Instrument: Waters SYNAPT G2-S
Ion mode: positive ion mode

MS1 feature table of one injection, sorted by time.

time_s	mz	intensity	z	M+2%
749	482.380	2.8e3	-	-
749	678.501	1.4e3	1	-
749	399.278	1.1e3	-	-
749	487.336	9.0e2	-	-
749	427.288	5.5e2	-	-
751	634.472	1.9e3	1	-
751	369.355	7.9e2	-	-
751	371.189	6.9e2	-	-
751	277.214	5.7e2	-	-
751	265.252	5.5e2	-	-
753	228.229	2.0e3	-	-
753	590.443	1.9e3	1	-
753	291.231	7.3e2	-	-
753	668.641	6.6e2	1	-
753	269.247	5.2e2	-	-
754	283.225	3.2e3	-	-
754	546.417	2.0e3	1	-
754	327.253	2.0e3	1	-
754	270.278	1.4e3	-	-
754	343.229	8.8e2	-	-
754	551.359	6.4e2	-	-
754	297.244	5.3e2	-	-
754	315.178	5.2e2	-	-
757	368.430	3.6e3	1	-
757	502.386	1.5e3	1	-
757	375.256	1.5e3	-	-
757	117.063	1.2e3	-	-
757	121.058	6.6e2	-	-
757	397.300	6.0e2	-	-
757	463.315	5.3e2	-	-
759	331.226	2.7e3	1	-
759	313.215	1.4e3	-	-
759	458.357	8.7e2	-	-
759	391.230	6.7e2	-	-
759	639.631	6.7e2	-	-
759	273.221	5.4e2	-	-
761	425.222	1.3e3	-	-
761	441.329	8.1e2	-	-
761	550.443	7.1e2	-	-
761	161.075	5.5e2	-	-
761	414.436	5.2e2	-	-
762	614.504	7.2e2	-	-
764	820.535	8.4e2	-	-
764	233.073	5.5e2	-	-
766	309.204	7.5e3	-	-
766	708.588	1.2e3	1	-
768	638.628	1.3e3	-	-
768	228.266	7.8e2	-	-
768	121.069	5.6e2	-	-
768	100.503	5.3e2	-	-
771	863.419	7.5e2	-	-
771	761.605	5.7e2	1	-
771	101.957	5.6e2	-	-
773	554.405	8.3e2	-	-
773	928.734	7.0e2	1	-
773	283.263	6.8e2	-	-
773	78.992	5.7e2	-	-
775	297.240	5.5e3	1	-
775	638.635	7.4e2	-	-
775	165.985	7.3e2	-	-
775	662.468	5.8e2	-	-
775	169.139	5.8e2	-	-
775	315.230	5.8e2	-	-
777	228.229	1.5e3	-	-
777	143.953	1.1e3	-	-
777	689.550	6.7e2	-	-
777	117.953	5.6e2	-	-
777	229.117	5.5e2	-	-
779	98.954	8.8e3	-	-
779	139.982	5.8e3	1	44
779	100.950	3.3e3	-	-
779	155.123	2.5e3	-	-
779	124.958	1.8e3	-	-
779	90.500	8.7e2	-	-
779	87.997	8.6e2	-	-
779	126.953	7.7e2	-	-
779	236.165	7.4e2	-	-
779	70.058	6.9e2	-	-
779	523.485	6.0e2	-	-
779	196.151	5.5e2	-	-
781	556.458	2.2e3	-	-
781	115.957	1.1e3	-	-
781	183.108	1.1e3	-	-
781	664.533	8.3e2	2	-
781	672.552	7.6e2	-	-
781	105.947	7.4e2	-	-
781	719.543	7.4e2	-	-
781	419.289	7.0e2	-	-
781	102.947	6.5e2	-	-
781	143.974	6.3e2	-	-
781	285.094	6.0e2	-	-
784	468.400	2.7e3	-	-
784	97.962	2.5e3	-	-
784	512.427	2.1e3	-	-
784	122.957	1.5e3	-	-
784	606.490	1.2e3	-	-
784	192.155	9.5e2	-	-
786	363.314	6.6e3	-	-
786	341.269	4.9e3	1	-
786	385.298	2.7e3	-	-
786	357.243	2.1e3	-	-
786	113.957	2.0e3	-	-
786	401.272	1.4e3	-	-
786	703.572	5.1e2	-	-
788	153.108	4.5e3	1	-
788	442.310	1.1e3	-	-
788	173.076	8.8e2	-	-
788	684.516	7.7e2	-	-
788	195.120	7.4e2	-	-
788	219.132	7.4e2	-	-
788	733.571	6.7e2	-	-
788	678.501	6.4e2	-	-
788	91.497	5.8e2	-	-
790	170.091	7.2e2	-	-
790	679.426	5.1e2	-	-
792	606.482	7.9e2	2	-
792	125.084	7.0e2	-	-
792	499.351	5.7e2	-	-
792	121.070	5.2e2	-	-
796	269.098	1.3e5	1	4
796	241.065	3.6e3	-	-
796	141.952	1.6e3	-	-
796	194.135	1.3e3	-	-
796	184.029	1.3e3	-	-
796	213.034	1.2e3	-	-
796	137.981	8.7e2	-	-
796	132.049	7.2e2	-	-
796	948.779	5.9e2	-	-
798	884.704	1.4e3	1	-
798	519.348	7.5e2	-	-
798	191.124	7.5e2	-	-
798	108.049	7.2e2	-	-
798	120.049	6.7e2	-	-
798	551.518	6.2e2	-	-
800	133.057	1.2e3	-	-
800	99.505	1.0e3	-	-
800	114.096	9.3e2	-	-
800	95.053	8.0e2	-	-
800	181.140	5.8e2	-	-
800	243.132	5.7e2	-	-
800	301.075	5.2e2	-	-
802	140.076	9.3e2	-	-
802	730.594	8.5e2	-	-
802	218.151	7.1e2	-	-
802	612.523	6.3e2	-	-
802	570.433	5.8e2	-	-
804	311.257	7.9e3	1	-
804	441.306	2.7e3	-	-
804	664.556	1.1e3	1	-
804	684.227	8.9e2	-	-
804	371.259	7.4e2	-	-
804	107.053	6.8e2	-	-
806	355.286	2.0e3	-	-
806	327.231	2.0e3	1	-
806	917.434	1.9e3	-	-
806	167.123	1.4e3	-	-
806	140.112	1.1e3	-	-
806	568.494	8.2e2	-	-
806	297.218	6.8e2	-	-
806	435.206	6.1e2	-	-
809	524.464	7.8e2	-	-
809	593.360	6.5e2	-	-
809	377.331	6.0e2	-	-
809	427.314	5.3e2	-	-
809	258.144	5.2e2	-	-
811	284.294	1.0e3	-	-
811	593.365	9.4e2	1	-
813	663.477	1.4e3	-	-
813	419.380	7.7e2	-	-
813	216.120	7.1e2	-	-
813	152.096	6.6e2	-	-
815	256.262	2.4e3	-	-
815	109.069	2.1e3	-	-
815	177.108	1.7e3	-	-
815	137.076	1.6e3	-	-
815	113.064	9.6e2	-	-
815	164.088	7.1e2	-	-
815	337.237	6.6e2	-	-
815	235.165	6.4e2	-	-
817	174.085	1.9e3	-	-
817	280.098	1.7e3	-	-
817	494.579	8.7e2	-	-
817	458.283	7.8e2	-	-
817	537.181	7.4e2	-	-
817	733.562	6.5e2	-	-
817	281.050	5.6e2	-	-
817	181.140	5.4e2	-	-
819	840.677	2.2e3	1	-
819	215.101	6.3e2	-	-
819	166.092	6.2e2	-	-
823	270.278	8.7e3	1	-
823	193.104	6.7e2	-	-
823	551.519	6.3e2	-	-
823	717.536	5.9e2	-	-
824	282.278	1.6e3	-	-
824	133.057	1.4e3	-	-
824	536.180	8.7e2	-	-
824	218.149	6.8e2	-	-
824	684.600	5.3e2	-	-
824	467.382	5.3e2	-	-
